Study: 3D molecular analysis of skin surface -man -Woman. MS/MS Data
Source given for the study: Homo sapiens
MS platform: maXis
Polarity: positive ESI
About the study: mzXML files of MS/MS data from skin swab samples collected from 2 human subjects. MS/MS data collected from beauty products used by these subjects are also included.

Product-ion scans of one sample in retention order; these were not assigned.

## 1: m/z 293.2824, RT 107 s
<160.1345, 100.00>
<102.0954, 49.16>
<291.0850, 40.24>
<291.2353, 31.84>
<115.0516, 28.50>
<147.0418, 27.94>
<127.8372, 25.70>
<111.0449, 24.02>
<161.1591, 24.02>
<141.1025, 22.36>
<249.0844, 22.36>
<273.2064, 22.36>
<116.1040, 21.80>
<153.8530, 21.80>
<257.0959, 21.24>
<183.0133, 20.68>
<105.0701, 19.56>
<139.0397, 18.44>
<153.0593, 16.76>
<210.8426, 14.53>
<217.0444, 14.53>
<273.8712, 14.53>
<160.9268, 12.29>
<251.1613, 11.18>
<276.9520, 10.06>

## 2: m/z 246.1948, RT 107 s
<205.9682, 100.00>
<207.9920, 68.43>
<146.0567, 64.92>
<244.1693, 64.92>
<222.9408, 28.06>
<196.9373, 26.31>
<217.2174, 10.52>

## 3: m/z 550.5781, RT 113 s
<527.0011, 100.00>
<376.7722, 39.53>
<542.4982, 39.53>
<504.2587, 36.43>
<528.5057, 34.89>
<461.9778, 34.11>
<527.9752, 33.33>
<229.9181, 32.57>
<508.9701, 32.57>
<527.5410, 32.57>
<527.4952, 31.01>
<511.3205, 29.47>
<268.9229, 27.91>
<487.4888, 27.91>
<173.1567, 27.12>
<223.0966, 26.37>
<291.0489, 26.37>
<115.9614, 24.80>
<386.0046, 24.80>
<456.9834, 23.25>
<284.9036, 22.49>
<327.8292, 22.49>
<528.9769, 21.70>
<446.8531, 19.38>
<453.9557, 16.28>
<299.1701, 14.73>
<351.2130, 13.95>
<479.7352, 10.85>

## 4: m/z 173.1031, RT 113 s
<133.0010, 100.00>
<151.0390, 100.00>
<130.9711, 95.93>
<133.9342, 91.86>
<155.1106, 91.86>
<139.9928, 65.35>
<131.9338, 59.22>

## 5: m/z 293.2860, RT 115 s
<160.1347, 100.00>
<139.0415, 54.35>
<166.0857, 48.56>
<123.0435, 43.92>
<165.0523, 34.69>
<239.8055, 34.11>
<207.0684, 30.64>
<220.0688, 30.05>
<202.8906, 27.73>
<227.9543, 27.73>
<273.2133, 27.17>
<273.2560, 27.17>
<244.9008, 26.00>
<119.0498, 25.44>
<142.1215, 24.28>
<164.0420, 23.69>
<179.1451, 23.69>
<231.0560, 23.12>
<291.2310, 22.55>
<120.0833, 19.08>
<169.0594, 18.49>
<99.9385, 17.35>
<203.0267, 17.35>
<147.0426, 14.45>
<274.2238, 13.87>
<208.0127, 13.29>
<225.8652, 12.72>
<186.0954, 12.14>

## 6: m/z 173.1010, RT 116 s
<110.9661, 100.00>
<130.9660, 86.80>
<120.0222, 82.98>
<155.9810, 79.22>
<136.9230, 67.92>
<139.9617, 67.92>
<138.9818, 64.16>
<133.9268, 62.25>
<151.1338, 18.86>

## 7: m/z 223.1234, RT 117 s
<207.0256, 100.00>
<93.0613, 78.54>
<125.9641, 77.14>
<113.9622, 70.00>
<184.9515, 67.14>
<162.0322, 64.27>
<221.0761, 62.86>
<142.0216, 61.41>
<181.9198, 61.41>
<141.9576, 54.27>
<191.9215, 54.27>
<103.0391, 52.86>
<143.9556, 52.86>
<180.9148, 51.43>
<180.9764, 37.14>

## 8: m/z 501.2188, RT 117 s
<424.0373, 100.00>
<191.0102, 96.98>
<250.0651, 56.04>
<388.9674, 56.04>
<266.0058, 54.53>
<314.9863, 54.53>
<187.0627, 51.51>
<330.7882, 48.49>
<441.3034, 48.49>
<216.0344, 45.45>
<285.1171, 40.90>
<293.8476, 39.39>
<438.6865, 25.75>
<124.9411, 9.09>

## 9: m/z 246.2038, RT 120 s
<192.1913, 100.00>
<189.1362, 74.60>
<158.0197, 71.61>
<196.9343, 71.61>
<214.0091, 70.12>
<227.0111, 65.65>
<244.0226, 59.68>
<135.0315, 56.69>
<215.0320, 52.22>
<229.2229, 52.22>
<177.0387, 44.76>

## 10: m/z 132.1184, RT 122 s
<113.9645, 100.00>
<130.1584, 38.33>
<115.9437, 34.16>
<130.0631, 33.33>

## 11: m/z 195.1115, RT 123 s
<145.0200, 100.00>
<178.9501, 79.68>
<103.9518, 76.28>
<151.0941, 76.28>
<177.9772, 72.89>
<195.1152, 72.89>
<164.9857, 66.10>
<177.0547, 62.75>
<179.9683, 59.35>
<138.0704, 57.66>
<193.1193, 55.96>
<142.1328, 27.13>
<152.0832, 25.43>

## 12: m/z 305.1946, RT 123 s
<138.0727, 100.00>
<155.0896, 96.61>
<213.0875, 88.13>
<253.0848, 86.43>
<122.0334, 84.74>
<290.8906, 83.04>
<202.9608, 79.65>
<240.0111, 77.95>
<191.9680, 74.56>
<289.0779, 71.17>
<243.0136, 69.47>
<257.1750, 69.47>
<244.9903, 67.77>
<285.2845, 60.99>
<286.2835, 60.99>
<244.9622, 59.29>
<114.9710, 57.60>
<263.0410, 57.60>
<108.0901, 55.90>
<137.0622, 55.90>
<202.0208, 55.90>
<273.1038, 54.21>
<171.8618, 50.85>
<157.1207, 11.86>
